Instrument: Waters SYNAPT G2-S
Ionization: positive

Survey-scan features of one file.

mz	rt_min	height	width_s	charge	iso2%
352.1838	0.38	5.9e4	11	-	-
380.2146	0.38	5.9e4	9	1	13
413.2238	0.38	4.8e4	10	1	62
559.1498	0.38	4.7e4	8	1	25
339.1890	0.38	4.6e4	10	1	-
353.1821	0.38	4.1e4	21	-	-
385.1931	0.38	4.0e4	10	1	19
144.0537	0.38	3.8e4	13	-	-
519.2263	0.38	3.3e4	8	1	22
531.1197	0.38	3.3e4	9	1	27
669.4550	0.38	3.0e4	10	1	23
264.8662	0.38	2.8e4	8	-	-
565.2045	0.38	2.6e4	8	2	-
463.2245	0.38	2.2e4	13	1	-
743.4907	0.38	2.1e4	10	1	-
98.9594	0.38	2.1e4	10	-	-
522.5828	0.38	2.0e4	11	1	-
457.2332	0.38	1.9e4	13	-	-
473.2098	0.38	1.9e4	21	1	-
415.2009	0.38	1.9e4	15	1	-
383.1536	0.38	1.8e4	20	-	-
263.8949	0.38	1.8e4	13	-	-
354.1845	0.38	1.7e4	19	-	-
244.8613	0.38	1.7e4	8	-	-
429.2031	0.38	1.6e4	13	-	-
737.2098	0.38	1.6e4	10	1	-
435.1940	0.38	1.6e4	13	1	-
393.2088	0.38	1.6e4	14	-	-
641.4254	0.38	1.6e4	14	1	-
457.0893	0.38	1.5e4	8	-	-
415.0841	0.38	1.5e4	9	-	-
218.8622	0.38	1.5e4	9	-	-
697.4869	0.38	1.5e4	9	1	-
771.5213	0.38	1.5e4	10	1	42
267.2616	0.38	1.5e4	33	-	-
191.0809	0.38	1.5e4	14	-	-
615.3203	0.38	1.5e4	8	1	45
421.2397	0.38	1.5e4	9	-	-
355.1358	0.38	1.4e4	14	-	-
437.1828	0.38	1.4e4	16	1	-
